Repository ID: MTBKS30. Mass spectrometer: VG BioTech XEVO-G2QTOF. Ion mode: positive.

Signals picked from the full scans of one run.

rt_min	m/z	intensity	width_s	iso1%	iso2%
2.23	206.115	1.4e2	4	-	-
2.24	84.045	4.9e2	3	-	-
2.24	125.064	4.1e2	8	-	-
2.24	232.095	3.8e2	7	-	-
2.24	184.062	2.4e2	7	-	-
2.24	143.038	1.6e2	5	-	-
2.24	147.047	1.3e2	3	-	-
2.24	167.063	3.5e2	8	-	-
2.24	190.142	2.0e2	9	-	-
2.24	147.043	2.0e2	9	-	-
2.24	589.244	1.6e2	8	-	-
2.24	113.960	1.5e2	3	-	-
2.24	198.126	1.3e2	7	-	-
2.25	146.164	3.6e2	6	-	-
2.25	387.137	2.2e2	6	-	-
2.25	363.128	2.1e2	7	-	-
2.25	107.049	1.6e2	7	-	-
2.29	542.205	3.3e2	5	-	-
2.29	127.040	3.1e2	6	-	-
2.29	635.231	1.4e2	6	-	-
2.29	631.210	1.3e2	6	-	-
2.30	237.085	5.4e2	5	-	-
2.30	292.201	4.4e2	8	-	-
2.30	183.062	4.1e2	6	-	-
2.30	189.020	2.3e2	7	-	-
2.30	306.171	1.4e2	7	-	-
2.31	413.190	5.6e2	3	-	-
2.31	202.953	3.6e2	8	-	-
2.31	453.641	2.5e2	7	-	-
2.31	135.067	2.1e2	4	-	-
2.31	283.162	1.8e2	3	-	-
2.33	455.148	4.0e2	5	-	-
2.33	137.060	3.4e2	9	-	-
2.33	414.186	2.1e2	7	-	-
2.33	453.633	2.1e2	9	-	-
2.33	635.244	1.8e2	7	-	-
2.34	603.220	8.1e2	5	27	-
2.34	415.103	5.6e2	4	-	-
2.34	130.966	5.1e2	8	-	-
2.34	210.114	3.6e2	4	-	-
2.34	153.593	2.5e2	6	-	-
2.34	601.210	1.6e2	8	-	-
2.34	388.140	1.6e2	7	-	-
2.34	381.164	1.5e2	6	-	-
2.35	306.183	5.4e2	5	-	-
2.35	165.054	4.6e2	5	-	-
2.35	182.083	2.5e2	6	-	-
2.35	387.144	1.8e2	3	-	-
2.35	676.230	1.8e2	6	-	-
2.35	154.992	1.6e2	3	-	-
2.35	449.227	1.5e2	2	-	-
2.35	270.092	2.7e2	2	-	-
2.35	604.211	2.6e2	8	-	-
2.35	189.065	1.4e2	3	-	-
2.36	355.152	5.3e2	3	-	-
2.36	141.958	3.8e2	10	-	-
2.36	455.155	2.8e2	3	-	-
2.36	110.019	2.7e2	4	-	-
2.36	427.142	2.1e2	4	-	-
2.36	277.598	1.8e2	5	-	-
2.36	209.092	1.4e2	9	-	-
2.37	208.132	2.7e2	5	-	-
2.37	287.128	2.4e2	2	-	-
2.37	677.249	2.3e2	4	-	-
2.37	427.167	2.0e2	10	-	-
2.37	556.199	2.0e2	7	-	-
2.37	169.978	1.9e2	2	-	-
2.37	206.117	1.8e2	4	-	-
2.37	196.096	1.4e2	4	-	-
2.38	676.251	5.9e2	4	26	-
2.38	384.114	4.5e2	2	-	-
2.38	633.224	4.2e2	7	-	-
2.38	130.050	2.9e2	7	-	-
2.38	316.161	2.4e2	6	-	-
2.38	390.153	2.3e2	5	-	-
2.38	350.164	1.7e2	5	-	-
2.38	130.008	1.7e2	14	-	-
2.38	635.231	1.5e2	4	-	-
2.38	619.242	1.3e2	7	-	-
2.39	333.144	7.6e2	3	-	-
2.39	334.172	4.2e2	5	-	-
2.39	125.062	2.5e2	4	-	-
2.39	418.162	2.4e2	4	-	-
2.39	151.073	2.2e2	7	-	-
2.39	89.507	1.5e2	10	-	-
2.39	486.222	1.3e2	4	-	-
2.39	145.049	1.3e2	7	-	-
2.39	169.049	5.6e2	5	-	-
2.39	388.154	2.9e2	8	43	-
2.39	369.997	2.4e2	4	-	-
2.39	327.157	1.7e2	5	-	-
2.39	374.170	1.6e2	4	-	-
2.39	603.195	1.4e2	3	-	-
2.39	98.985	1.4e2	6	-	-
2.42	202.108	2.5e2	5	-	-
2.43	137.023	4.6e2	5	-	-
2.43	199.147	2.1e2	6	-	-
2.45	265.119	7.0e2	7	-	-
2.45	605.223	5.9e2	8	-	-
2.45	292.206	4.8e2	5	-	-
2.45	279.109	3.5e2	5	-	-
2.45	317.100	2.8e2	3	-	-
2.45	158.080	2.7e2	5	-	-
2.45	356.152	1.3e2	7	-	-
2.46	159.029	4.8e2	7	-	-
2.46	517.149	2.6e2	4	-	-
2.46	606.234	2.4e2	6	-	-
2.46	344.175	1.6e2	8	-	-
2.46	207.114	1.6e2	5	-	-
2.46	292.197	1.5e2	5	-	-
2.47	481.205	8.2e2	5	-	-
2.47	220.054	1.7e2	3	-	-
2.48	178.051	5.5e2	7	-	-
2.48	660.169	4.3e2	6	-	-
2.48	177.052	3.2e2	6	-	-
2.48	195.026	3.0e2	4	-	-
2.48	113.964	2.2e2	11	-	-
2.48	115.084	2.0e2	4	-	-
2.48	157.049	1.7e2	6	-	-
2.48	352.222	1.5e2	5	-	-
2.48	116.070	1.4e2	6	-	-
2.49	125.566	4.7e2	7	-	-
2.49	603.213	3.8e2	5	-	-
2.49	147.043	3.9e2	2	-	-
2.49	183.068	3.4e2	7	-	-
2.49	239.097	3.1e2	6	-	-
2.49	178.048	2.8e2	5	-	-
2.49	145.578	1.6e2	5	-	-
2.49	482.208	1.5e2	6	-	-
2.49	676.247	1.3e2	5	-	-
2.51	307.165	6.3e2	5	-	-
2.51	275.021	3.6e2	4	-	-
2.51	127.037	2.6e2	5	-	-
2.51	389.155	2.0e2	5	-	-
2.51	362.176	2.0e2	6	-	-
2.51	99.043	1.6e2	5	-	-
2.51	194.119	1.4e2	4	-	-
2.52	202.953	3.1e2	10	-	-
2.52	325.173	2.8e2	6	-	-
2.52	403.162	2.4e2	6	-	-
2.55	171.102	3.1e2	5	-	-
2.55	137.058	1.4e2	5	-	-
2.56	248.097	3.0e2	6	-	-
2.56	182.983	2.5e2	8	-	-
2.56	154.990	2.2e2	6	-	-
2.56	402.657	2.2e2	5	-	-
2.56	138.090	1.8e2	7	-	-
2.57	278.609	2.8e2	3	-	-
2.57	344.203	2.6e2	4	-	-
2.57	107.048	1.9e2	4	-	-
2.57	454.147	1.7e2	4	-	-
2.58	204.026	3.6e2	4	-	-
2.58	111.020	3.2e2	15	-	-
2.58	281.097	3.0e2	2	-	-
2.58	342.213	3.0e2	3	-	-
2.58	141.960	2.6e2	13	-	-
2.58	171.065	2.5e2	6	-	-
2.58	438.130	2.2e2	4	-	-
2.58	248.090	2.2e2	3	-	-
2.58	658.170	1.7e2	6	-	-
2.59	204.033	5.1e2	3	-	-
2.59	202.949	2.9e2	5	-	-
2.59	171.992	2.4e2	12	-	-
2.59	335.110	2.4e2	2	-	-
2.60	249.121	7.2e2	4	-	-
2.60	110.020	3.3e2	4	-	-
2.60	605.242	2.7e2	3	-	-
2.60	182.986	2.4e2	16	-	-
2.60	450.181	2.2e2	5	-	-
2.60	279.136	1.8e2	4	-	-
2.60	138.056	1.6e2	8	-	-
2.61	153.055	3.5e2	5	-	-
2.61	307.159	2.5e2	3	-	-
2.61	322.218	2.1e2	9	-	-
2.61	135.081	2.0e2	4	-	-
2.61	267.171	6.2e2	3	-	-
2.61	169.978	2.9e2	9	-	-
2.62	115.076	3.9e2	3	-	-
2.62	341.062	1.3e2	3	-	-
2.62	418.165	7.8e2	2	-	-
2.62	158.002	4.3e2	12	-	-
2.62	454.641	3.9e2	8	-	-
2.62	186.956	3.0e2	7	-	-
2.62	113.962	2.5e2	2	-	-
2.62	334.169	2.4e2	3	-	-
2.62	196.095	2.2e2	2	-	-
2.62	117.089	1.8e2	4	-	-
2.62	151.072	1.7e2	4	-	-
2.62	492.165	1.6e2	9	-	-
2.62	113.058	1.6e2	8	-	-
2.62	112.017	1.3e2	3	-	-
2.63	418.160	8.1e2	4	25	-
2.63	229.158	5.1e2	2	-	-
2.63	249.125	4.7e2	8	-	-
2.63	601.197	2.9e2	3	-	-
2.63	127.075	2.7e2	3	-	-
2.63	278.604	1.6e2	3	-	-
2.63	166.091	5.4e2	2	-	-
2.63	603.223	5.0e2	7	30	-
2.63	515.116	3.4e2	5	-	-
